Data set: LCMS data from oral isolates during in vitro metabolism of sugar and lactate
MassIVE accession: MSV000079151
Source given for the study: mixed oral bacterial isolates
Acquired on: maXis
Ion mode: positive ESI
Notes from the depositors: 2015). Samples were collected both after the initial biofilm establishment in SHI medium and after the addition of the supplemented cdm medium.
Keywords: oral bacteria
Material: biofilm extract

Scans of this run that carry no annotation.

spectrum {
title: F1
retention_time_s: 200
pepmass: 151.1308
91.053	714
110.982	746
120.077	1033
132.001	1214
132.079	607
133.081	596
134.094	4134
135.103	10000
136.108	1193
151.130	1970
}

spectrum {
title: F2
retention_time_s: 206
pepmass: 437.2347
205.904	1375
224.116	1332
274.932	1395
274.962	1606
295.007	1289
332.862	1248
336.003	1353
336.963	1268
404.090	1543
437.234	10000
}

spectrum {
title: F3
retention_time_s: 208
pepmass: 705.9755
311.924	1376
363.937	1655
388.987	1282
435.956	1445
457.909	1282
540.025	1912
602.019	1584
644.015	10000
645.013	1655
705.975	1818
}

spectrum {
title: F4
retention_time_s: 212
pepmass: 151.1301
118.019	682
120.079	1974
122.097	598
131.999	694
133.090	658
134.096	4857
134.938	838
135.103	10000
136.107	1855
151.129	3888
}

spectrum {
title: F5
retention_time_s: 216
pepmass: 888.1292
267.109	7998
350.937	1091
405.063	1290
588.951	1071
644.012	10000
645.017	1488
646.020	1786
716.901	1230
797.920	1052
844.951	1210
}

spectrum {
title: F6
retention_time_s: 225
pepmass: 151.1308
106.068	724
107.050	684
108.984	878
120.078	1227
128.957	840
130.961	866
132.001	866
134.095	4159
135.103	10000
151.130	3436
}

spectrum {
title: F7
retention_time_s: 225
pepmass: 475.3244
195.014	1611
207.048	1500
230.997	1555
295.917	1805
302.907	1611
302.977	1472
360.248	1722
367.194	1694
375.960	1945
475.324	10000
}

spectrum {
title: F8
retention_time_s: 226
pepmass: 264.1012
124.038	980
128.046	792
138.058	1798
140.006	899
148.074	899
153.051	806
160.049	993
223.916	819
246.141	899
264.100	10000
}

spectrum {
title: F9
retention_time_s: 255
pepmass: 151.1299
107.071	784
110.971	878
120.081	2121
132.003	865
134.096	9646
134.944	1568
135.104	10000
136.106	1527
137.103	986
151.130	2958
}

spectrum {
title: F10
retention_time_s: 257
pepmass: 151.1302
107.075	627
110.009	627
110.092	618
117.057	627
120.080	1980
132.007	715
134.095	5627
135.103	10000
136.107	1353
151.130	1744
}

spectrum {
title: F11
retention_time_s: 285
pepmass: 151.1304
103.050	354
107.072	397
118.063	342
120.079	1571
127.053	323
132.004	335
134.094	3453
135.103	10000
136.108	1062
151.129	1788
}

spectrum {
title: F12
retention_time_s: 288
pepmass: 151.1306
88.015	491
108.076	460
111.003	460
118.068	460
120.080	1161
134.095	3927
135.026	460
135.104	10000
136.107	1598
151.129	2058
}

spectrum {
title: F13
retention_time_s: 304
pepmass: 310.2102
128.985	708
138.044	816
193.040	732
197.037	960
240.852	684
250.178	10000
251.177	2426
280.072	876
287.002	768
310.206	1873
}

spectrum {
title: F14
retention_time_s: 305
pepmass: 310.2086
145.024	1183
174.992	1050
188.923	1298
199.073	1164
216.111	1393
221.152	1030
250.177	10000
251.179	4866
284.932	1088
308.273	1145
}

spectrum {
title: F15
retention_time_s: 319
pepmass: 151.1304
92.049	427
106.064	479
119.072	557
120.079	514
124.018	453
125.044	540
134.096	3178
135.103	10000
136.107	1969
151.129	3709
}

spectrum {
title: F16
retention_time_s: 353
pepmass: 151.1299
105.058	480
118.065	480
120.082	1090
122.085	461
122.098	655
132.079	487
134.095	6662
135.103	10000
136.107	3776
151.129	1921
}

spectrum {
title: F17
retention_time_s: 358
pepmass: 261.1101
116.002	1081
125.967	1312
144.043	1081
203.021	1255
205.097	1120
218.935	1023
222.976	1023
229.071	1428
259.128	1139
261.110	10000
}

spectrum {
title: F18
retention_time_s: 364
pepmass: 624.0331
351.962	403
393.968	632
413.974	474
455.984	451
475.993	429
477.988	652
540.005	1388
558.016	490
622.029	10000
624.035	380
}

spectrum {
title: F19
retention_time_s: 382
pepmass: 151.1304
106.066	520
107.072	574
111.980	530
118.067	379
119.067	335
120.081	943
134.096	2532
135.103	10000
136.106	2912
151.130	1614
}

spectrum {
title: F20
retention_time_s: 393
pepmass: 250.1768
187.983	936
199.073	997
200.071	815
204.897	831
210.866	952
210.952	815
212.943	1042
216.097	815
220.062	906
250.177	10000
}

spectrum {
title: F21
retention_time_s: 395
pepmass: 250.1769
117.074	1074
153.073	842
167.912	720
175.111	761
190.925	652
197.118	707
215.144	1005
216.976	842
234.946	652
250.177	10000
}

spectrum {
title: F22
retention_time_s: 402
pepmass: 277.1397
154.958	972
160.905	753
194.935	753
195.916	862
201.050	847
212.044	894
216.853	737
237.967	862
253.039	1097
277.140	10000
}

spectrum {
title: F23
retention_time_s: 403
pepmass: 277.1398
107.085	1085
115.037	1121
147.960	2114
171.032	1030
174.995	1268
193.990	1287
201.045	1489
242.966	1213
255.981	1140
277.140	10000
}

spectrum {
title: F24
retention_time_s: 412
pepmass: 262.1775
124.997	8031
142.015	8456
152.925	7749
164.977	9158
172.958	9583
216.937	10000
216.987	9020
219.027	8031
235.997	7892
252.941	9158
}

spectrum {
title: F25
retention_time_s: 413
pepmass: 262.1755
133.069	6129
135.012	5496
140.041	5585
160.920	5496
168.925	5496
185.037	5679
211.983	7299
217.157	5227
218.953	5585
262.177	10000
}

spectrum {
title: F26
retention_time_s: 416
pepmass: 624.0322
331.955	337
393.970	528
413.975	428
455.986	497
475.991	626
477.985	442
540.004	1389
558.014	394
622.029	10000
624.031	417
}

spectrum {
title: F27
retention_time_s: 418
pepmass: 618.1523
267.941	2505
331.949	3472
393.972	3403
413.978	3196
415.968	2413
455.981	5586
475.993	4482
477.990	3333
540.004	10000
558.017	8115
}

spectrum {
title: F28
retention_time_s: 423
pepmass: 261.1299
128.971	1398
161.992	1126
164.015	1107
196.892	1107
219.097	1437
219.938	1126
229.077	1398
239.045	1126
239.070	1262
261.129	10000
}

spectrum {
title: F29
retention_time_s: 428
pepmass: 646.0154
311.946	1144
341.130	1342
351.941	1400
450.791	1262
455.320	1183
581.960	1301
590.146	1203
602.036	1598
627.338	1124
644.007	10000
}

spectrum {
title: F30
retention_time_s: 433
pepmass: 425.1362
105.072	1636
132.932	1411
224.972	1268
289.831	1329
295.195	1451
313.199	1779
313.974	1432
351.042	1309
422.335	1288
425.138	10000
}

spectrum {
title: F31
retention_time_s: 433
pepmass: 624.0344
245.938	324
289.937	327
351.962	392
393.967	447
413.977	401
475.994	385
477.991	1008
540.004	1727
558.014	433
622.030	10000
}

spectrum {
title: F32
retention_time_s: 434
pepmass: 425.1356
119.049	748
136.013	697
256.913	798
274.989	950
295.192	1179
308.133	950
313.201	1141
329.021	1014
366.051	875
425.135	10000
}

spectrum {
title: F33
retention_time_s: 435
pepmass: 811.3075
337.849	1250
425.135	10000
426.137	2142
428.143	1230
465.943	1171
575.749	1031
622.015	1071
701.279	1270
745.048	1370
762.335	1131
}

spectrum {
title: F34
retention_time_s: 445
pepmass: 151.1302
110.011	300
120.079	916
121.089	300
132.006	370
134.096	3570
135.104	10000
136.107	1485
151.131	1271
}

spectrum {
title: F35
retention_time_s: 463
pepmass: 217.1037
142.048	986
142.939	1109
150.872	1047
151.156	1252
168.113	1006
174.992	965
190.988	1683
212.995	986
215.115	1273
217.103	10000
}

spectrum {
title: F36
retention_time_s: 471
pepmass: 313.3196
138.969	1021
142.156	1039
172.170	1796
230.888	1021
256.913	1172
258.930	1285
260.042	1153
272.989	1550
283.027	1058
313.322	10000
}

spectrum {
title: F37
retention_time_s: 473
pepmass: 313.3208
142.163	559
172.170	1008
173.170	888
199.953	669
251.948	599
252.909	798
273.141	549
277.934	609
299.103	619
313.319	10000
}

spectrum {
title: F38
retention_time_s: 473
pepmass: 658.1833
313.100	1345
345.116	1714
362.344	1388
557.158	5356
558.168	1497
559.164	1627
590.924	1519
616.175	10000
617.176	4187
618.180	1779
}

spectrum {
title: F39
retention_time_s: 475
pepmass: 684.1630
521.137	2864
522.139	1432
579.143	1337
638.163	3342
639.145	2061
654.187	1500
656.168	10000
657.175	3425
658.176	1337
684.165	1255
}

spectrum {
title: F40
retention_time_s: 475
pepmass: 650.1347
368.783	2166
420.423	1656
431.985	1942
459.871	1688
510.154	1720
513.315	1783
569.172	2102
614.167	1975
648.130	2007
650.137	10000
}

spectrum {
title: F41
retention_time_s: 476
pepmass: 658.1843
557.162	2544
558.161	1177
614.178	525
615.179	302
616.176	10000
617.178	4390
618.179	967
619.184	396
}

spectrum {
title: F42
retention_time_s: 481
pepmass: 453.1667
135.074	1084
153.931	857
265.135	961
318.796	1154
344.141	1136
378.903	1259
410.078	1189
412.237	979
422.495	874
453.165	10000
}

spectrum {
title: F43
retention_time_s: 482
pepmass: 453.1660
148.106	742
208.055	883
323.224	756
339.985	812
359.226	728
375.413	812
392.947	756
399.093	756
410.063	966
453.166	10000
}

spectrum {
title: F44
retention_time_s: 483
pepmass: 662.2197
437.196	2446
558.159	2295
559.166	1580
560.172	1688
616.205	1624
617.179	6147
617.275	1515
618.185	10000
619.182	4177
662.215	2424
}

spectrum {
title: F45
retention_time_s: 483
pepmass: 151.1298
120.080	1064
134.095	4467
135.103	10000
136.107	1348
151.129	1999
}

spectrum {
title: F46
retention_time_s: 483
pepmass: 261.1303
110.975	1021
135.007	1104
168.064	1666
177.004	1438
203.140	1104
203.955	1521
215.089	1208
229.056	1083
242.948	1104
261.130	10000
}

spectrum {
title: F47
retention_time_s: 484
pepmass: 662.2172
316.915	1686
557.161	1863
559.167	2471
603.200	2059
617.184	2844
618.181	10000
619.175	2529
619.181	1824
659.979	3000
662.224	2432
}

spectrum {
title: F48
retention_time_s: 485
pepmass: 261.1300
149.962	753
160.951	652
179.073	652
185.961	775
203.139	955
207.960	652
222.183	1068
236.946	978
259.169	843
261.130	10000
}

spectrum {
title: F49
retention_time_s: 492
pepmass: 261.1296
133.095	1163
166.982	1061
169.883	857
203.138	1061
208.980	959
221.144	1327
222.184	1224
254.930	1143
259.164	857
261.131	10000
}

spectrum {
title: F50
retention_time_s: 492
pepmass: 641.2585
281.092	8555
310.121	7710
333.749	7832
341.120	6748
395.064	6987
401.136	6987
474.159	10000
530.896	7832
544.120	6748
562.990	6865
}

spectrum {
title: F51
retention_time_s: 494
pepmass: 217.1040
124.018	1024
160.986	923
174.987	789
175.992	1191
176.039	1006
177.815	1057
188.125	906
195.017	1107
211.071	755
217.105	10000
}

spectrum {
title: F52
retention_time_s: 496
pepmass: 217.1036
128.980	1333
145.984	1111
156.171	1093
168.935	926
171.939	1074
176.933	963
188.923	852
195.128	1371
211.268	1260
217.104	10000
}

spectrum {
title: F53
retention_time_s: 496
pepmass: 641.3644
233.101	2883
282.087	2744
285.114	2651
319.290	3489
324.241	3210
428.011	2791
494.352	3999
544.370	2976
545.276	3860
641.359	10000
}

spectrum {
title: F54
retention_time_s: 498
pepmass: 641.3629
218.026	3372
372.864	3433
382.951	3845
421.085	3906
432.188	3076
439.042	3137
534.902	4319
544.932	3313
581.226	3076
641.365	10000
}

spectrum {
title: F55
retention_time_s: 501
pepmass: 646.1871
134.088	1146
213.894	1232
319.948	1189
337.099	2761
370.941	1741
414.977	1146
493.291	1146
566.593	1168
644.013	10000
646.185	1698
}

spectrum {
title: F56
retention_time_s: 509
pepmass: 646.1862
448.219	846
469.908	519
507.219	528
581.244	754
582.237	637
603.172	938
631.170	1449
644.009	10000
644.188	503
646.177	687
}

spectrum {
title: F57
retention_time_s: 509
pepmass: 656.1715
465.127	811
557.159	2142
558.159	1432
614.188	1533
615.192	1458
616.176	10000
617.179	3435
618.187	849
633.034	824
656.163	1103
}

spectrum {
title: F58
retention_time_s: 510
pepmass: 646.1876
271.115	1164
465.930	1030
581.240	1134
582.239	1179
601.177	1105
631.171	1060
632.188	1060
635.184	1224
644.011	10000
646.182	1284
}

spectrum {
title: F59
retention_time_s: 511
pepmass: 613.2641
167.036	558
314.902	529
319.983	549
360.109	529
414.847	645
498.154	529
529.031	539
555.170	1444
557.166	10000
558.162	3291
}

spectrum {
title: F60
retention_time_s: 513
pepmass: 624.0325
289.943	317
291.939	323
393.970	545
413.975	355
475.990	481
477.988	477
540.007	1227
558.013	572
622.028	10000
624.034	367
}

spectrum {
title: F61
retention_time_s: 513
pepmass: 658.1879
249.949	1234
389.184	886
453.950	886
494.374	1074
557.162	2800
582.301	914
604.842	1016
616.178	10000
617.180	4717
618.186	1190
}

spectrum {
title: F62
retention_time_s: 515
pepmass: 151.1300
120.080	924
134.096	2729
135.104	10000
136.106	1156
151.129	1879
}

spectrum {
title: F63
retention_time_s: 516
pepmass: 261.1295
101.950	1215
151.950	1105
217.198	1086
219.050	1013
221.028	958
229.979	958
232.033	939
259.157	921
259.293	1013
261.129	10000
}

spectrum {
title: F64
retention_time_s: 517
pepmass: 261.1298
114.954	936
134.998	1096
184.988	916
186.915	1135
201.199	1135
202.863	936
221.938	936
238.007	1056
258.280	956
261.130	10000
}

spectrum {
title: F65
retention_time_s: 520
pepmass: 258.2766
118.918	3767
152.144	3699
181.156	3630
192.977	4590
206.016	4109
218.938	4590
232.925	4041
237.154	3767
256.260	4590
258.278	10000
}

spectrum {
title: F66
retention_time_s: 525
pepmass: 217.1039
123.014	1148
142.996	1566
170.088	981
178.940	1169
204.909	647
215.022	1023
217.103	10000
}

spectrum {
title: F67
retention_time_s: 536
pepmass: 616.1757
498.149	1735
503.983	1055
533.774	1069
555.174	1199
557.155	5303
558.168	2283
559.172	1185
560.164	1113
614.177	2817
616.177	10000
}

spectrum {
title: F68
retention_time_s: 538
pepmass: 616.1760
269.031	1183
498.152	1150
499.143	1234
517.911	1216
555.173	2333
557.163	5601
558.163	3066
561.158	1150
614.164	1183
616.178	10000
}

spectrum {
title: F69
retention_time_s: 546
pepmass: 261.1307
120.078	876
170.013	1185
186.986	974
197.977	1250
203.138	1234
222.178	909
223.964	909
231.966	990
259.094	942
261.131	10000
}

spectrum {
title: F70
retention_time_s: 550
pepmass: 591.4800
277.878	906
306.138	879
330.203	728
378.256	756
445.920	701
447.368	687
525.850	756
531.519	811
573.479	701
591.479	10000
}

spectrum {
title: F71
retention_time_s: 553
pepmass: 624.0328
331.953	472
393.968	634
413.971	446
415.975	414
457.980	416
475.998	676
477.988	642
540.006	1064
558.017	610
622.027	10000
}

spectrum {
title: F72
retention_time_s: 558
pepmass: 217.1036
97.931	982
160.118	1063
164.094	1127
187.130	741
193.054	709
195.112	886
197.023	741
200.114	934
215.220	870
217.103	10000
}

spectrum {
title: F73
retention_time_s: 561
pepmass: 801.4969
270.978	1034
305.992	1123
321.177	1194
352.939	1016
374.920	1069
468.878	1069
649.088	1194
651.022	1141
719.757	1158
801.494	10000
}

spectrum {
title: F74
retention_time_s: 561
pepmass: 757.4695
150.123	985
174.004	1216
239.144	1279
304.907	1174
333.001	1426
345.767	944
501.271	1111
505.911	944
608.078	922
757.470	10000
}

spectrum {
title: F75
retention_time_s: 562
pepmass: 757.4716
460.884	1150
605.807	1169
612.409	1228
617.532	1111
649.337	1053
669.101	1033
689.905	1287
714.134	1072
754.496	1092
757.470	10000
}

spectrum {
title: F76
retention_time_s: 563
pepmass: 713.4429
164.013	1044
340.951	873
476.168	1006
571.455	1177
587.514	911
614.874	948
626.940	948
645.726	948
668.319	1138
713.444	10000
}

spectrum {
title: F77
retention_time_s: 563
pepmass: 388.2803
200.993	936
262.926	867
320.219	884
323.060	867
331.974	952
333.902	1021
348.972	884
352.270	1003
361.024	1157
388.282	10000
}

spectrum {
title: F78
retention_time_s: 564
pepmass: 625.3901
290.922	806
393.970	1082
413.972	728
457.979	1029
477.989	1685
540.006	924
541.020	747
622.028	10000
623.028	5498
625.393	8452
}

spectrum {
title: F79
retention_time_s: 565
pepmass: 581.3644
171.066	418
186.089	411
271.965	365
294.997	372
317.032	358
359.041	345
427.036	385
443.021	365
509.252	398
581.366	10000
}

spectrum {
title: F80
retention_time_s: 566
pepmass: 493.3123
155.075	539
251.898	701
253.144	615
329.321	755
329.878	798
344.008	701
381.183	561
383.165	583
406.178	604
493.313	10000
}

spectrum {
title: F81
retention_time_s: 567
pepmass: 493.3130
101.954	496
127.033	447
155.067	489
215.089	468
243.114	447
285.030	468
339.893	454
442.200	447
478.416	475
493.313	10000
}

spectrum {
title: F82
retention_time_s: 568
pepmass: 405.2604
171.060	979
192.958	959
207.974	1017
236.909	1094
262.881	1036
328.098	998
335.264	1113
346.982	1152
385.276	1229
405.261	10000
}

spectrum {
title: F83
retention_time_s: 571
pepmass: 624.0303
331.956	546
393.971	346
413.978	348
415.973	551
455.986	514
457.987	333
477.989	402
540.007	1162
558.015	344
622.029	10000
}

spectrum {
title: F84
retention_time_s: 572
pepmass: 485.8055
327.028	1646
365.302	3438
427.258	1481
441.862	1207
443.220	1992
445.264	10000
446.273	1737
454.773	1316
461.234	1646
466.350	1170
}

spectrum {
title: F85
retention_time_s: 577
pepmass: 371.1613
123.080	1459
213.205	1375
243.898	1311
299.261	1353
325.080	1628
330.996	1628
335.282	2030
338.218	1332
338.907	1459
371.163	10000
}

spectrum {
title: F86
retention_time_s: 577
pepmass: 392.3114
223.042	1509
239.988	1373
288.927	1396
309.955	1780
330.996	1284
333.106	1284
348.996	1329
351.105	1621
370.149	1373
392.310	10000
}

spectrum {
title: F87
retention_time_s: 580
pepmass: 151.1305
120.080	1911
134.095	4173
135.104	10000
136.106	1737
137.111	304
151.130	1867
}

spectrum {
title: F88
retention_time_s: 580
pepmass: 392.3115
196.917	957
198.860	1049
221.014	864
244.925	864
303.179	926
340.198	926
348.994	941
368.034	895
380.264	972
392.312	10000
}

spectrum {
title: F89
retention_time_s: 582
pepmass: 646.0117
270.990	1006
296.928	729
354.133	743
372.177	758
501.177	816
512.950	773
561.112	699
607.955	773
608.517	904
644.009	10000
}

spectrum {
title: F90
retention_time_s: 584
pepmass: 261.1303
194.920	646
194.967	729
203.138	1251
206.937	729
210.872	536
219.947	825
242.942	688
243.122	550
259.282	1554
261.129	10000
}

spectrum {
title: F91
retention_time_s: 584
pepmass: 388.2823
153.029	740
205.953	913
212.917	709
283.905	803
322.338	929
329.249	803
339.919	724
346.086	819
366.886	1102
388.280	10000
}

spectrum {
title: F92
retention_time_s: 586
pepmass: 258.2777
109.101	1674
151.029	1155
196.917	1036
221.926	1135
229.949	1096
239.031	1155
240.278	1334
252.976	1355
256.297	2091
258.278	10000
}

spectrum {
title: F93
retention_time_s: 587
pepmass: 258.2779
129.991	681
142.975	658
158.937	786
180.913	612
213.923	670
214.993	658
219.965	762
246.126	935
256.297	1825
258.279	10000
}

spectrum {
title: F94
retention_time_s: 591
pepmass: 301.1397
216.982	1208
226.929	1406
237.930	1165
245.159	1450
258.276	1758
275.901	1187
279.024	1274
279.113	1230
288.106	2065
301.137	10000
}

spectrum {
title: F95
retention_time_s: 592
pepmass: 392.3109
152.058	1133
155.106	1093
180.958	1235
304.910	1255
371.257	1356
371.763	1073
372.139	1194
377.023	1073
390.292	3015
392.313	10000
}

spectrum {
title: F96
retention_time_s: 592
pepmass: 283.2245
149.015	7123
151.114	7667
157.096	6573
216.053	6573
217.979	7123
238.044	8761
238.124	7123
240.939	7392
244.881	10000
252.160	6573
}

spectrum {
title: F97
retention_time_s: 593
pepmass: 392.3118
149.018	905
198.970	861
272.950	949
278.994	847
339.207	1007
357.244	847
363.964	905
371.271	817
390.298	1357
392.310	10000
}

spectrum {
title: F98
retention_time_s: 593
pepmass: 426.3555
93.073	1445
150.142	1615
214.934	1349
275.161	1326
285.194	1326
304.195	1566
304.893	1470
402.233	1638
424.268	1519
426.359	10000
}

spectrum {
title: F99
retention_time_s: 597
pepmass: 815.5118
124.995	1404
184.072	2595
185.080	1383
349.113	1469
490.876	1298
596.939	1320
747.794	1255
771.375	1362
813.663	1426
815.510	10000
}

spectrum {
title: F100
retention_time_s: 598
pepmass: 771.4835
132.989	849
226.957	1188
392.876	1545
393.322	883
459.889	917
512.351	1069
626.765	883
685.385	866
709.090	1155
771.485	10000
}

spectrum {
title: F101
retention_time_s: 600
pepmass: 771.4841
135.000	693
247.993	616
270.981	424
517.780	482
520.760	491
582.796	434
628.820	434
687.862	424
750.475	443
771.487	10000
}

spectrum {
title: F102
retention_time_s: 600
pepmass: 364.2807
158.965	1125
219.174	1146
246.850	979
278.987	1562
301.203	979
302.887	1083
325.213	1292
329.206	1000
349.902	938
364.281	10000
}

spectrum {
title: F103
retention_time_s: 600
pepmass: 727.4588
383.235	456
407.896	465
456.038	671
543.512	447
544.909	508
589.539	749
620.795	465
624.993	525
671.838	499
727.459	10000
}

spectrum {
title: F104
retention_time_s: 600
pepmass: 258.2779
105.030	3467
131.002	2671
134.945	3240
179.089	3523
191.908	2671
214.920	3750
220.984	4033
224.069	2842
256.266	3181
258.280	10000
}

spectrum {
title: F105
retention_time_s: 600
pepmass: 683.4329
243.131	646
282.131	600
374.342	793
505.911	646
536.602	646
554.315	815
622.021	895
656.177	872
679.199	646
683.430	10000
}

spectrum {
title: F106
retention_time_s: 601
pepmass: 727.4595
128.037	372
146.982	393
264.944	303
290.143	361
323.296	303
337.279	329
419.196	329
642.362	361
657.165	319
727.459	10000
}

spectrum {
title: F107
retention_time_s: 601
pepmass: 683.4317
139.070	440
189.046	497
287.005	432
304.129	432
419.298	481
465.801	620
567.873	522
593.463	555
597.316	645
683.432	10000
}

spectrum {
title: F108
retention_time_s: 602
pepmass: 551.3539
142.055	1135
192.905	1702
303.140	1135
308.983	1205
419.237	1111
426.222	1135
433.853	1395
471.830	1371
529.745	1182
551.353	10000
}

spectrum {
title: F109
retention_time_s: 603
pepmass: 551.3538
139.073	1453
186.097	1284
241.124	1137
271.151	1327
288.917	1158
418.817	1537
425.216	1411
464.887	1179
490.052	1179
551.354	10000
}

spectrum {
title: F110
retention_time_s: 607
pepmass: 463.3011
127.037	797
171.071	855
188.027	884
220.068	956
233.074	797
252.935	1000
264.934	782
377.185	870
380.886	812
463.302	10000
}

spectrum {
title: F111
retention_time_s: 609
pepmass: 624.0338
269.939	354
290.928	338
393.975	642
455.984	707
475.987	476
477.994	476
540.006	1094
558.019	710
622.028	10000
624.032	499
}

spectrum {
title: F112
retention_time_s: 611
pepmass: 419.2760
209.936	817
265.190	676
274.972	544
305.178	524
307.299	555
340.043	756
374.107	504
381.880	464
401.275	464
419.276	10000
}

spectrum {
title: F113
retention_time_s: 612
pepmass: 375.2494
157.063	782
195.006	697
242.880	782
299.902	685
308.123	673
313.199	685
328.152	1052
330.077	770
353.126	770
375.249	10000
}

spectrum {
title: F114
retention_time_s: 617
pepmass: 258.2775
170.010	1495
172.121	1066
195.067	1414
210.104	1066
219.047	1147
219.212	1086
240.130	1229
256.104	1188
256.253	1250
258.277	10000
}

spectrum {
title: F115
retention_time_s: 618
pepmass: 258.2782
117.092	2075
133.083	1440
149.023	1412
149.044	1729
166.127	1412
173.050	1383
175.915	1470
193.943	1296
204.140	1959
258.277	10000
}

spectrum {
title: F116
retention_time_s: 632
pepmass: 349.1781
130.995	823
158.922	807
236.894	840
262.920	823
283.278	740
285.877	1008
289.218	1008
302.898	924
321.188	1042
349.180	10000
}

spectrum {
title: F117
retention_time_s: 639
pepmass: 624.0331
274.934	403
393.971	643
413.976	475
415.975	427
475.994	415
477.989	923
540.006	1534
558.016	671
622.029	10000
624.029	399
}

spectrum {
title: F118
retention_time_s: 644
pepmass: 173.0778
100.992	1049
116.049	1049
122.082	1259
125.129	1376
130.063	1561
134.098	1212
144.921	1142
155.007	1002
165.011	1212
173.078	10000
}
